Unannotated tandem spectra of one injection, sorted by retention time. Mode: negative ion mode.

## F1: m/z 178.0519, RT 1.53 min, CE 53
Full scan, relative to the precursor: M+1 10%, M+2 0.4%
**tall (> 30 %)** 178.0520, 134.0625
**medium (5–30 %)** 132.0468

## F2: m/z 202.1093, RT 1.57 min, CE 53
**tall (> 30 %)** 122.0706, 79.9577
**medium (5–30 %)** 121.0672, 107.0470, 106.0436
**short (≤ 5 %)** 80.9657, 80.9573

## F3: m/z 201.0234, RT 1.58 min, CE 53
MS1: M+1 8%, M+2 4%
**tall (> 30 %)** 201.0235, 121.0673, 79.9577
**medium (5–30 %)** 106.0436

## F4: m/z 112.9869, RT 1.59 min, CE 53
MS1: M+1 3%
**tall (> 30 %)** 68.9958
**short (≤ 5 %)** 112.9871

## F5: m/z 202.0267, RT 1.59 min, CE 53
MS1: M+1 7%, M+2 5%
**tall (> 30 %)** 202.0270, 122.0707, 79.9577
**medium (5–30 %)** 121.0673, 107.0471, 106.0438
**short (≤ 5 %)** 80.9573

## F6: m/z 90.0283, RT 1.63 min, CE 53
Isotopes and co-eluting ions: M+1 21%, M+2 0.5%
**tall (> 30 %)** 90.0285
**short (≤ 5 %)** 88.0129, 72.0173

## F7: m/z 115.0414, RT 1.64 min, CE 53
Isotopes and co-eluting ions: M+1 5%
**tall (> 30 %)** 115.0415
**medium (5–30 %)** 91.9737, 87.0457, 71.0503

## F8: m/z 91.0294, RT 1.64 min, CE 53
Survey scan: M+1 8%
**tall (> 30 %)** 91.0294
**short (≤ 5 %)** 82.6574, 58.2424, 57.4350, 56.6161, 56.3243, 55.9465, 55.9395

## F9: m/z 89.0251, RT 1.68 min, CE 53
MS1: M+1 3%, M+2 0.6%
**tall (> 30 %)** 89.0251
**short (≤ 5 %)** 87.0094, 71.0138

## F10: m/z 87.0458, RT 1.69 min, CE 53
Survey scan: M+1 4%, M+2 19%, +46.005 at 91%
**tall (> 30 %)** 87.0458
**medium (5–30 %)** 69.0345
**short (≤ 5 %)** 51.0135

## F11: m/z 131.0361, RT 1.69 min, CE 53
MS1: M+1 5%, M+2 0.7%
**tall (> 30 %)** 75.0090, 72.9933

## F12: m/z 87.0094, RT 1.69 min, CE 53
**tall (> 30 %)** 87.0094, 69.0345
**medium (5–30 %)** 83.1279, 66.5898

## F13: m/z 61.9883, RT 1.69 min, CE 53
**tall (> 30 %)** 61.9883

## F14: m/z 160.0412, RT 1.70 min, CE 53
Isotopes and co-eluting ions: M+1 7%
**tall (> 30 %)** 160.0416
**medium (5–30 %)** 131.0390
**short (≤ 5 %)** 132.0468, 117.9803, 106.8522, 91.9763, 88.0411, 70.0114, 50.9164

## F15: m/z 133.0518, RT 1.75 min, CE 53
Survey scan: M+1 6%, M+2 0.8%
**tall (> 30 %)** 79.9579, 76.0124, 75.0090, 74.9008, 73.9967, 72.9934

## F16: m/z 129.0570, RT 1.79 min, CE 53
**tall (> 30 %)** 101.0254, 85.0300
**medium (5–30 %)** 129.0571
**short (≤ 5 %)** 120.1237, 57.0342

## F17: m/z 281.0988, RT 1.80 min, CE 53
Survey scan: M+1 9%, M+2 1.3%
**tall (> 30 %)** 195.1144, 91.9748, 66.0348, 61.9883
**medium (5–30 %)** 174.0397, 52.9962

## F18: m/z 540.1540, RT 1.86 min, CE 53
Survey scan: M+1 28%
**tall (> 30 %)** 296.4994, 195.2015, 157.2378, 119.0518, 91.9746, 67.8217, 61.2856, 52.2585, 50.4228

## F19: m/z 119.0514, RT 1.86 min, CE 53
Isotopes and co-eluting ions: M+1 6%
**tall (> 30 %)** 119.0516
**medium (5–30 %)** 92.8277, 91.9760, 61.3489, 51.1360

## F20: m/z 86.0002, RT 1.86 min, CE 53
**tall (> 30 %)** 86.0002
**medium (5–30 %)** 68.1903, 60.1073, 55.4334, 53.8147, 51.3900

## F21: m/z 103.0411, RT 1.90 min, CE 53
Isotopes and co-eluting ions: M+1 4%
**tall (> 30 %)** 103.0412, 59.0136, 57.0343
**medium (5–30 %)** 73.0297

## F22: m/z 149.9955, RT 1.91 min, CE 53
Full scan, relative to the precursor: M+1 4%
**tall (> 30 %)** 111.2700, 92.1118, 91.9741, 75.6443, 71.6188, 68.7951, 59.8503

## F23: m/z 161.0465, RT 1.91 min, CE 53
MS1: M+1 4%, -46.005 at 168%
**tall (> 30 %)** 161.0455, 87.0094
**medium (5–30 %)** 139.5944, 91.9727, 87.6661, 83.5105, 66.5004, 63.1315

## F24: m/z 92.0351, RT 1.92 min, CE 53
**tall (> 30 %)** 92.0354
**medium (5–30 %)** 76.8544

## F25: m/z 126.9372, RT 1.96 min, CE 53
**tall (> 30 %)** 113.8358, 93.9748, 83.4255, 82.9464, 76.3566, 59.7393

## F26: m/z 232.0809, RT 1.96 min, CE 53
**tall (> 30 %)** 152.0444, 74.0249
**medium (5–30 %)** 152.0814, 75.0286

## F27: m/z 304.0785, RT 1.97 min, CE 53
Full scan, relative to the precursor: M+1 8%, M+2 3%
**tall (> 30 %)** 243.8668, 188.0219, 103.1427, 79.9576, 61.9883

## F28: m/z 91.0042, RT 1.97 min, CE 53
**tall (> 30 %)** 75.5520, 69.4688, 65.9222, 56.9192

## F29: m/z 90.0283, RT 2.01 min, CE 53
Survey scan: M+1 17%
**tall (> 30 %)** 90.0284
**short (≤ 5 %)** 88.0128, 72.0173, 59.7137

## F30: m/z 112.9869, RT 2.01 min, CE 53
**tall (> 30 %)** 68.9958
**medium (5–30 %)** 93.4430, 86.3473, 78.4100, 74.1982, 63.2040, 53.0142, 50.3882

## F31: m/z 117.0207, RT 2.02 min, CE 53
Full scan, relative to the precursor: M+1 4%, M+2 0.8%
**tall (> 30 %)** 74.0330, 73.0296
**medium (5–30 %)** 100.0130

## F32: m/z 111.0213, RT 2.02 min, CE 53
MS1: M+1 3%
**tall (> 30 %)** 111.0215
**medium (5–30 %)** 91.9747
**short (≤ 5 %)** 91.6347, 58.6772, 55.9896

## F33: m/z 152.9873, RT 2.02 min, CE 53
**tall (> 30 %)** 152.9872, 96.9610, 80.9656, 79.9577
**medium (5–30 %)** 109.0306, 91.9775, 91.9727, 69.0774, 63.0189

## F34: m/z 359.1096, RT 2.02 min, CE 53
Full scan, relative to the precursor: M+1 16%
**tall (> 30 %)** 349.9944, 201.9274, 149.9803, 73.0300, 58.0246, 53.0508

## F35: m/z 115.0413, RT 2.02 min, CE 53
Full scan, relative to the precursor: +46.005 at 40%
**tall (> 30 %)** 115.0423, 91.9760, 71.0140, 59.0177, 52.0431

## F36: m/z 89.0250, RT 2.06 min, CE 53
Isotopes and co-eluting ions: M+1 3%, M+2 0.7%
**tall (> 30 %)** 89.0250
**short (≤ 5 %)** 87.0095, 71.0139

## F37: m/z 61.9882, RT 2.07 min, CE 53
**tall (> 30 %)** 61.9883

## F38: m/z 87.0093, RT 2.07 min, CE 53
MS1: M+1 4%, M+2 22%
**tall (> 30 %)** 87.0094, 82.7093, 77.9896, 67.6802

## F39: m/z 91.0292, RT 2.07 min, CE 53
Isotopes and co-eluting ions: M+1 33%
**tall (> 30 %)** 91.0294
**medium (5–30 %)** 81.6139, 80.0561, 61.0670

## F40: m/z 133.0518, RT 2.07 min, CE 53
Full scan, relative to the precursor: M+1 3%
**tall (> 30 %)** 133.0518, 72.9933, 59.0138
**medium (5–30 %)** 75.0090, 71.0137, 69.0346, 57.0344

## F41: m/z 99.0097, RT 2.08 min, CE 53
**tall (> 30 %)** 99.0095, 59.8468, 55.0187, 50.7473

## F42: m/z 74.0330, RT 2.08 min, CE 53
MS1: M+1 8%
**tall (> 30 %)** 74.0329
**medium (5–30 %)** 54.7840

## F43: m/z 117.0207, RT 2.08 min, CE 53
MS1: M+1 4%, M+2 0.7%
**tall (> 30 %)** 75.0339, 73.0296
**medium (5–30 %)** 81.8212, 77.1741, 68.8057, 59.8731, 58.1115

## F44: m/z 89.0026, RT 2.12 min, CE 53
**tall (> 30 %)** 87.0094, 71.0139

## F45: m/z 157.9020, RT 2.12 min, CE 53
**tall (> 30 %)** 157.9020, 99.9268, 57.9756
**medium (5–30 %)** 131.9231, 85.9148, 76.0796, 75.9190

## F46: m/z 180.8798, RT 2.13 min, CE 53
**tall (> 30 %)** 57.9756
**medium (5–30 %)** 180.8793, 116.9360, 91.9751, 59.9714
**short (≤ 5 %)** 140.9352, 73.0002, 64.0214

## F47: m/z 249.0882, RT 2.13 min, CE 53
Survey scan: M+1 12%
**tall (> 30 %)** 249.0882, 231.0773, 187.0887, 120.0467, 80.9655
**medium (5–30 %)** 137.8650, 103.1355, 60.8913, 55.0511

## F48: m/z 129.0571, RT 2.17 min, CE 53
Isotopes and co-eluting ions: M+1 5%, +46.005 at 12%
**tall (> 30 %)** 106.5330, 103.0211, 63.9926, 63.2767, 62.9817, 57.7481

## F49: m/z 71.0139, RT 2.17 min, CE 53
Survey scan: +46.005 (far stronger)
**tall (> 30 %)** 71.0137, 54.9083

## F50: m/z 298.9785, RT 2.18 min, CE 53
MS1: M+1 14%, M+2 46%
**tall (> 30 %)** 298.9787, 183.0462, 101.0408, 80.9657, 79.9579
**medium (5–30 %)** 278.1712, 198.9700, 193.1697, 136.0466, 120.1385, 83.8898, 64.9154

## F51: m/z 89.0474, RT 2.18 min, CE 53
**tall (> 30 %)** 87.0091, 71.0139

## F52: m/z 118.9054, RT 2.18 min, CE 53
**tall (> 30 %)** 101.2758, 98.5972, 90.7987, 74.5455, 69.5807, 65.6049, 65.0623

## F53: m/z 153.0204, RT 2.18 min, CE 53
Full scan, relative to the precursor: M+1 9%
**tall (> 30 %)** 109.0311, 108.0232
**medium (5–30 %)** 153.0207, 83.0764, 81.9986, 79.9579

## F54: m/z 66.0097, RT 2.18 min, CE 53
**tall (> 30 %)** 66.0098
**short (≤ 5 %)** 58.8679

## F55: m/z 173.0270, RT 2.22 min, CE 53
**tall (> 30 %)** 173.0271, 115.0221, 101.0064, 93.0354
**medium (5–30 %)** 115.1263, 97.9594, 81.9729, 50.9859

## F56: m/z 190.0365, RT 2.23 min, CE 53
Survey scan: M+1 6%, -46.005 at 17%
**tall (> 30 %)** 190.0358, 159.1427, 128.0368, 114.9478, 100.0412, 91.9765, 86.0252, 52.9127

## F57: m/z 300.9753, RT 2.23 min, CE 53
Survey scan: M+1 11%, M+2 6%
**tall (> 30 %)** 300.9744, 183.0459, 101.0407, 79.9577
**medium (5–30 %)** 259.2402, 118.1024, 91.9745, 80.9657, 78.9527

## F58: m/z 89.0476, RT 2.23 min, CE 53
**tall (> 30 %)** 87.0094, 71.0140

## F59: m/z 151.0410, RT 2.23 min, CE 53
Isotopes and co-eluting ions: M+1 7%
**tall (> 30 %)** 151.0418, 107.0513
**medium (5–30 %)** 84.4994, 77.8291, 57.2242, 51.1297

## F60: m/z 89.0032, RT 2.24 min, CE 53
**tall (> 30 %)** 87.0094, 71.0139

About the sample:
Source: Rattus norvegicus
Mass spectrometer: Thermo Q Exactive Orbitrap
Material: serum
Health: control (group housed)
Treatment: vehicle (saline)
Time: 3 weeks treatment
This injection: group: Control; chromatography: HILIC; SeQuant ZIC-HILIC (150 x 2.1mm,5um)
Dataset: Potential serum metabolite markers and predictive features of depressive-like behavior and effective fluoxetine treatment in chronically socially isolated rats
